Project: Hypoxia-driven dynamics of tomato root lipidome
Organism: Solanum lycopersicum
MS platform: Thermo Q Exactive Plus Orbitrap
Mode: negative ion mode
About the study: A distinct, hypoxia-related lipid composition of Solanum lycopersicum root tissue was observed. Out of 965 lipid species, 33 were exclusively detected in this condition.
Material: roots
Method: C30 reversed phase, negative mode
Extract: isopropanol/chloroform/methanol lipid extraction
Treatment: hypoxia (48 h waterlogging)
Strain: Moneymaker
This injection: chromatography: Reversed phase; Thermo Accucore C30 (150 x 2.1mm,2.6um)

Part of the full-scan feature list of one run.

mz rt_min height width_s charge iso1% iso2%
381.174 7.08 1.5e6 16 1 21 -
100.932 7.19 4.8e6 22 - - -
303.898 7.24 8.6e5 21 - - -
133.922 7.26 7.7e5 22 - - -
117.918 7.26 6.1e5 8 - - -
508.340 7.35 6.9e5 19 1 27 -
114.933 7.37 5.4e5 111 - - -
117.918 7.37 5.3e5 13 - - -
112.984 7.51 2.3e7 81 - - -
414.171 7.61 1.1e6 16 1 27 -
369.174 7.61 7.9e5 16 1 21 -
117.918 7.64 5.3e5 10 - - -
133.922 7.66 6.9e5 8 - - -
561.379 7.85 6.6e5 16 1 44 9
100.932 8.09 4.7e6 24 - - -
117.918 8.09 5.7e5 18 - - -
133.922 8.14 6.8e5 13 - - -
133.922 8.27 6.9e5 11 - - -
117.918 8.27 5.4e5 14 - - -
792.482 8.35 3.8e6 16 1 49 13
112.984 8.41 2.1e7 11 - - -
522.356 8.41 5.4e5 16 1 28 -
825.456 8.46 5.6e5 8 1 41 11
100.932 8.49 4.2e6 8 - - -
133.922 8.51 6.8e5 32 - - -
530.406 8.59 3.1e6 16 1 31 6
598.394 8.59 1.8e6 17 1 34 7
644.384 8.59 1.7e6 16 1 44 12
704.430 8.67 2.3e6 16 1 43 10
669.458 8.67 8.4e5 16 1 44 10
100.932 8.70 4.3e6 19 - - -
101.932 8.72 5.6e5 49 - - -
112.984 8.86 2.5e7 38 - - -
133.922 8.94 6.4e5 26 - - -
100.932 8.96 4.5e6 19 - - -
428.187 8.96 1.2e6 13 1 28 4
383.189 8.96 1.1e6 11 1 19 -
134.893 8.96 7.5e5 43 - - -
113.987 8.96 5.4e5 137 - - -
624.425 9.18 6.1e5 16 1 41 7
112.984 9.26 2.2e7 16 - - -
853.487 9.31 6.4e5 8 1 50 14
794.498 9.37 7.0e6 14 1 47 13
536.372 9.42 3.8e6 14 1 30 5
736.492 9.44 1.2e6 8 1 43 11
409.311 9.49 4.0e6 11 1 32 5
200.858 9.55 5.3e5 22 - - -
100.932 9.58 3.8e6 11 - - -
258.901 9.60 9.8e5 18 - - -
706.445 9.68 5.0e6 14 1 44 10
796.513 9.90 1.4e6 14 1 46 12
112.984 9.95 2.3e7 45 - - -
100.932 9.98 4.0e6 21 - - -
791.495 9.98 1.1e6 10 1 49 15
133.922 9.98 6.0e5 8 - - -
822.529 10.24 8.0e6 14 1 49 13
558.437 10.24 4.8e6 11 1 35 7
626.425 10.24 2.6e6 14 1 35 8
708.461 10.24 5.7e5 14 1 39 11
672.415 10.26 1.2e6 16 1 50 14
855.503 10.29 1.7e6 16 1 52 16
981.579 10.31 3.0e6 14 1 59 19
738.508 10.39 2.0e6 16 1 48 13
550.388 10.42 1.3e6 14 1 28 6
770.498 10.53 1.9e6 13 1 42 -
113.987 10.56 5.4e5 60 - - -
591.430 10.58 5.2e5 8 1 33 7
734.477 10.61 5.8e6 11 1 43 10
355.322 10.61 3.1e6 11 1 24 4
796.513 10.61 7.5e5 11 1 48 -
117.935 10.69 1.2e6 42 - - -
258.901 10.72 1.9e6 14 - - -
212.910 10.72 1.5e6 34 - - -
145.922 10.72 1.3e6 42 1 11 -
117.927 10.72 1.3e6 56 - - -
200.858 10.72 9.4e5 14 - - -
133.922 10.72 6.9e5 34 1 12 -
114.933 10.72 5.5e5 55 - - -
118.925 10.74 5.4e5 13 - - -
101.932 10.74 5.4e5 43 - - -
767.487 10.77 5.9e5 13 1 49 13
118.923 10.80 5.6e5 42 - - -
682.445 10.90 2.0e6 14 1 42 -
112.984 10.98 2.6e7 66 - - -
798.529 10.98 2.2e6 15 1 46 11
149.936 11.01 8.3e5 323 - - -
100.932 11.12 3.6e6 15 - - -
113.987 11.12 5.6e5 29 - - -
652.456 11.17 6.9e5 13 1 37 7
786.529 11.23 1.1e6 15 - - -
824.545 11.37 1.8e7 15 1 49 14
831.503 11.41 7.0e6 7 1 49 13
857.518 11.41 1.5e6 9 1 51 15
819.528 11.45 3.6e6 9 1 54 17
983.594 11.47 8.5e5 9 1 62 20
564.403 11.55 2.7e6 9 1 34 6
693.450 11.55 2.4e6 17 1 47 11
808.513 11.55 8.6e5 8 1 53 14
112.984 11.58 2.3e7 33 - - -
100.932 11.58 2.9e6 23 - - -
116.919 11.58 1.3e6 15 - - -
212.910 11.58 6.5e5 22 - - -
756.482 11.58 5.6e5 10 1 44 11
786.529 11.63 8.2e5 14 1 44 11
369.337 11.74 7.4e5 11 1 23 4
698.477 11.79 5.8e5 16 1 49 13
736.492 11.82 2.0e7 14 1 46 12
743.487 11.92 3.0e6 12 1 41 12
339.233 11.92 9.5e5 63 - - -
113.925 11.95 6.9e5 11 - - -
158.974 12.00 1.9e7 36 - - -
159.975 12.00 2.1e6 12 1 9 -
160.973 12.03 5.4e5 37 - - -
758.542 12.11 2.0e7 16 1 46 12
872.520 12.11 3.5e6 16 1 56 20
845.519 12.11 2.3e6 14 1 48 17
712.535 12.11 1.3e6 16 1 40 12
826.530 12.11 1.2e6 16 1 48 -
156.980 12.11 9.6e5 36 - - -
586.469 12.13 2.1e6 13 1 36 8
159.975 12.13 2.1e6 24 - - -
700.446 12.13 1.1e6 14 1 49 17
159.978 12.13 6.5e5 36 - - -
112.984 12.18 2.3e7 13 - - -
115.919 12.18 1.5e7 59 - - -
100.932 12.18 3.7e6 23 - - -
113.925 12.18 7.4e5 26 - - -
144.922 12.21 8.9e6 36 1 1 1
132.922 12.21 4.8e6 60 - - -
654.457 12.21 9.0e5 11 1 41 7
189.920 12.21 5.7e5 36 - - -
133.922 12.21 5.6e5 59 - - -
117.927 12.26 9.9e5 36 1 9 3
100.932 12.29 3.6e6 13 - - -
116.920 12.29 1.7e6 24 - - -
117.935 12.29 1.1e6 30 - - -
116.927 12.32 8.4e6 37 - - -
145.922 12.32 1.1e6 35 1 10 -
212.910 12.35 9.8e5 18 - - -
258.901 12.35 8.9e5 15 - - -
112.984 12.37 2.4e7 16 1 2 -
686.477 12.37 9.3e5 18 1 44 9
117.935 12.37 9.0e5 6 - - -
575.435 12.40 8.2e5 15 1 32 7
817.514 12.40 7.0e5 13 1 49 15
788.545 12.48 1.6e6 15 1 44 -
826.561 12.60 1.9e7 16 1 49 14
757.503 12.60 9.1e5 14 - - -
833.519 12.64 9.7e6 14 1 48 13
800.545 12.64 7.1e6 16 1 48 13
821.543 12.72 1.6e6 9 1 52 18
742.548 12.72 8.9e5 8 1 41 10
985.611 12.72 7.3e5 9 1 51 18
959.595 12.74 8.3e5 9 1 53 19
810.530 12.76 1.2e6 15 1 46 14
695.466 12.79 2.1e6 24 1 41 12
100.932 12.79 1.3e6 11 - - -
669.451 12.82 9.7e5 21 1 44 10
772.558 12.84 3.6e6 12 1 48 13
758.498 12.84 9.1e5 11 1 44 10
886.536 12.87 6.2e5 11 1 68 23
788.545 12.92 1.2e6 14 1 46 13
383.353 12.94 6.2e6 13 1 25 4
132.922 12.94 2.8e6 29 - - -
100.932 12.94 1.9e6 14 - - -
116.920 12.94 9.7e5 17 - - -
117.935 12.94 5.2e5 32 - - -
700.493 13.12 1.2e6 14 1 40 10
116.920 13.12 5.8e5 15 - - -
738.508 13.16 2.4e7 14 1 45 11
712.493 13.18 1.0e7 14 1 42 11
745.503 13.18 6.1e6 12 1 44 12
782.638 13.23 9.4e5 12 1 46 14
753.542 13.27 8.3e5 9 1 41 9
840.576 13.33 1.5e6 11 1 47 12
116.920 13.35 8.1e5 15 - - -
847.534 13.38 5.4e6 12 1 48 13
814.561 13.41 4.7e6 13 1 48 14
700.493 13.46 1.4e6 13 1 42 12
859.534 13.46 7.2e5 13 1 50 14
973.611 13.48 5.6e5 11 1 54 19
116.919 13.51 9.4e5 5 - - -
740.547 13.59 2.9e6 13 1 41 11
113.988 13.62 5.2e5 13 - - -
158.974 13.65 1.4e7 34 1 3 3
159.975 13.65 1.6e6 32 1 10 -
156.980 13.65 7.2e5 35 1 3 13
113.925 13.65 5.9e5 32 - - -
115.919 13.67 1.1e7 36 - - -
116.927 13.67 6.6e6 34 - - -
132.922 13.67 3.8e6 38 - - -
117.935 13.67 8.0e5 27 - - -
144.922 13.70 6.7e6 34 1 1 1
100.932 13.70 2.9e6 32 - - -
116.920 13.70 1.2e6 21 1 8 27
117.927 13.70 7.5e5 34 1 8 5
112.984 13.73 2.7e7 39 1 2 -
145.922 13.73 7.7e5 34 1 11 -
212.910 13.73 7.5e5 23 - - -
752.524 13.78 7.6e5 12 1 49 11
759.518 13.81 1.7e6 17 1 45 12
726.508 13.83 1.9e6 15 - - -
727.512 13.92 8.2e5 15 1 27 -
802.561 13.97 2.2e7 15 1 49 13
823.558 14.06 1.8e6 11 1 51 14
688.492 14.06 7.1e5 10 1 38 9
961.611 14.08 1.9e6 9 1 55 17
132.922 14.08 1.1e6 14 - - -
786.529 14.11 1.2e6 14 1 46 13
835.535 14.19 7.2e5 11 1 46 13
828.576 14.21 6.4e6 13 1 50 14
575.539 14.23 1.1e7 12 1 37 8
643.526 14.23 2.6e6 12 1 39 8
574.532 14.23 7.2e5 12 - - -
112.984 14.27 2.3e7 13 1 2 -
689.517 14.27 8.3e5 16 1 53 14
671.466 14.30 2.1e6 25 1 41 -
116.927 14.35 4.5e6 13 - - -
132.922 14.35 2.5e6 14 - - -
100.932 14.35 1.7e6 11 - - -
116.920 14.35 7.9e5 13 - - -
797.605 14.38 1.1e6 12 1 48 14
721.503 14.50 1.1e6 16 1 40 11
714.508 14.58 3.1e7 13 1 43 11
116.919 14.58 7.1e5 16 - - -
116.927 14.64 3.8e6 16 - - -
132.922 14.64 2.4e6 13 - - -
100.932 14.64 1.6e6 14 - - -
116.920 14.67 5.7e5 11 - - -
740.524 14.71 2.6e6 11 1 45 12
816.576 14.74 7.5e6 13 1 49 14
861.550 14.81 7.1e5 11 1 55 17
828.576 14.86 1.8e6 11 1 51 14
975.626 14.86 6.6e5 9 1 52 21
842.592 14.95 1.7e6 12 1 47 14
709.552 15.01 2.2e6 11 1 45 11
786.529 15.06 6.5e5 15 1 47 14
113.988 15.12 5.9e5 44 - - -
156.980 15.14 6.9e5 40 - - -
685.482 15.14 6.3e5 25 1 39 10
158.974 15.17 1.3e7 41 1 4 3
100.932 15.17 2.8e6 26 - - -
116.920 15.17 1.3e6 39 1 8 24
117.935 15.17 8.6e5 29 - - -
159.975 15.20 1.5e6 41 1 11 1
735.519 15.22 1.1e6 13 1 44 10
728.524 15.33 1.2e7 13 1 43 11
740.524 15.44 2.2e6 11 1 46 12
100.932 15.46 2.7e6 13 - - -
212.910 15.46 8.7e5 35 - - -
411.384 15.52 1.2e6 11 1 27 5
754.539 15.52 7.1e5 11 1 44 13
116.920 15.54 6.6e5 11 - - -
804.576 15.62 5.0e6 13 1 49 13
830.592 15.86 2.5e6 13 1 47 14
112.984 15.89 2.8e7 109 - - -
812.545 15.94 6.2e5 13 1 47 13
115.919 16.02 1.2e7 27 1 0 7
144.922 16.02 7.1e6 27 1 1 1
132.922 16.02 3.9e6 27 - - -
100.932 16.02 2.9e6 27 - - -
116.920 16.02 1.3e6 27 1 8 15
156.980 16.02 6.4e5 29 1 5 15
113.925 16.02 5.7e5 27 - - -
116.927 16.05 7.1e6 29 - - -
212.910 16.05 1.1e6 26 - - -
117.935 16.05 8.9e5 29 - - -
145.922 16.05 8.2e5 27 1 11 -
258.901 16.05 5.4e5 13 - - -
716.524 16.21 2.2e6 13 1 43 12
742.539 16.24 1.2e6 14 1 47 11
830.592 16.28 5.7e6 12 1 49 13
584.526 16.32 1.5e6 10 1 39 9
652.513 16.33 7.3e5 11 1 38 11
818.592 16.43 2.6e6 11 1 48 14
100.932 16.54 3.1e6 11 - - -
159.975 16.56 1.9e6 26 - - -
115.919 16.59 1.3e7 27 1 0 3
116.919 16.59 1.5e6 35 - - -
258.901 16.59 1.3e6 18 - - -
200.858 16.59 7.5e5 16 - - -
134.893 16.59 6.3e5 21 - - -
749.534 16.72 5.4e5 10 1 46 11
112.984 16.75 2.8e7 16 - - -
742.539 16.86 6.5e6 13 1 45 11
115.919 17.02 1.3e7 13 - - -
730.539 17.02 1.3e6 10 1 46 12
112.984 17.21 2.9e7 31 1 2 -
100.932 17.32 3.4e6 42 - - -
814.560 17.34 1.2e6 13 1 45 14
113.925 17.50 7.4e5 98 - - -
100.932 17.53 3.5e6 35 - - -
189.920 17.53 5.4e5 270 - - -
133.922 17.58 5.7e5 90 - - -
768.555 17.77 1.1e6 10 1 53 13
832.607 17.96 1.0e6 11 1 51 13
113.987 18.01 6.4e5 37 - - -
100.932 18.09 3.1e6 13 - - -
134.893 18.15 9.0e5 21 - - -
937.533 18.17 7.4e5 8 1 82 42
100.932 18.25 3.9e6 6 - - -
159.975 18.25 2.1e6 161 - - -
156.980 18.25 9.8e5 272 - - -
860.647 18.25 7.6e5 21 1 52 18
159.978 18.25 6.3e5 272 - - -
840.576 18.31 6.8e5 16 1 53 15
133.922 18.39 6.0e5 32 - - -
112.984 18.47 3.0e7 72 1 2 -
100.932 18.47 4.1e6 13 - - -
858.623 18.63 1.1e6 11 1 52 17
100.932 18.90 3.8e6 18 - - -
842.636 19.09 5.8e5 11 1 53 14
770.570 19.22 3.4e6 11 1 49 12
258.901 19.38 1.5e6 8 - - -
200.858 19.38 7.5e5 8 - - -
114.933 19.38 5.4e5 90 - - -
118.923 19.41 6.5e5 68 - - -
766.581 19.57 1.0e6 10 1 50 12
698.594 19.57 8.9e5 10 1 43 12
812.572 19.57 6.4e5 10 1 52 21
842.591 19.67 2.0e6 13 1 51 14
112.984 19.97 3.0e7 105 1 2 -
796.586 20.13 2.0e6 11 1 49 14
101.932 20.16 6.1e5 133 - - -
117.918 20.16 5.9e5 63 - - -
158.974 20.18 1.9e7 272 - - -
159.975 20.18 2.1e6 80 1 10 -
116.920 20.18 2.1e6 222 - - -
258.901 20.18 1.5e6 19 - - -
113.925 20.18 9.0e5 135 - - -
200.858 20.18 7.6e5 16 - - -
133.922 20.18 7.5e5 122 1 10 -
160.973 20.18 6.0e5 270 - - -
142.928 20.18 5.7e5 135 - - -
100.932 20.24 4.7e6 72 - - -
115.919 20.26 1.9e7 135 - - -
144.922 20.26 1.2e7 133 - - -
212.910 20.26 2.2e6 61 - - -
145.922 20.26 1.4e6 64 1 10 -
784.586 20.40 1.2e6 10 1 46 14
134.893 20.45 6.9e5 50 - - -
222.878 20.45 5.4e5 277 - - -
682.599 20.48 2.1e6 10 1 47 11
750.586 20.48 8.0e5 8 1 46 11
889.681 20.48 6.8e5 18 1 33 9
796.576 20.48 6.3e5 10 1 61 24
116.927 20.53 1.3e7 133 - - -
132.922 20.53 6.4e6 135 - - -
117.935 20.53 1.7e6 133 - - -
117.927 20.53 1.5e6 64 - - -
114.933 20.53 6.7e5 67 - - -
888.678 20.61 1.3e6 18 - - -
856.607 20.83 9.0e5 13 1 50 14
886.654 20.96 1.5e6 13 1 55 19
100.932 21.12 3.7e6 24 - - -
133.922 21.12 5.9e5 39 - - -
112.984 21.15 3.1e7 72 1 2 -
116.920 21.15 1.7e6 34 - - -
258.901 21.18 6.7e5 26 - - -
810.601 21.28 9.3e5 10 1 46 14
870.667 21.44 9.8e5 11 1 60 18
798.602 21.52 5.3e6 11 1 52 14
116.919 21.71 1.4e6 30 - - -
112.984 21.74 3.0e7 67 1 2 -
870.623 21.90 1.2e6 13 1 54 17
726.625 21.95 1.8e6 10 1 44 11
794.613 21.95 1.1e6 10 1 51 11
840.602 21.95 7.2e5 11 1 62 24
116.920 22.00 9.0e5 6 - - -
900.670 22.06 6.3e5 11 1 50 14
369.218 22.26 1.9e6 523 - - -
339.233 22.26 1.7e6 198 - - -
824.617 22.40 1.8e6 10 1 53 15
100.932 22.48 2.5e6 19 - - -
812.617 22.64 3.1e6 10 1 50 14
778.618 22.80 9.8e5 10 1 50 12
710.630 22.83 3.1e6 10 1 46 13
824.608 22.83 6.4e5 11 1 67 20
100.932 23.02 2.8e6 26 - - -
145.922 23.02 7.6e5 42 - - -
112.984 23.04 3.1e7 52 - - -
914.685 23.15 1.3e6 10 1 58 18
145.922 23.37 7.3e5 13 - - -
116.919 23.42 1.2e6 18 - - -
857.651 23.58 2.3e6 9 1 55 19
831.636 23.65 8.6e5 8 1 55 18
826.633 23.72 6.8e6 8 1 52 15
712.646 23.79 9.2e5 7 1 46 15
158.974 23.87 1.0e7 25 1 4 3
116.927 23.87 6.0e6 25 - - -
132.922 23.87 3.0e6 25 - - -
339.233 23.87 1.7e6 30 1 26 -
159.975 23.87 1.2e6 25 1 11 -
115.919 23.89 8.8e6 24 1 1 9
144.922 23.89 4.9e6 23 1 1 1
100.932 23.89 2.2e6 23 - - -
369.218 23.89 1.9e6 29 - - -
116.919 23.89 1.0e6 22 1 7 17
117.935 23.89 7.9e5 24 - - -
145.922 23.89 5.8e5 23 1 10 -
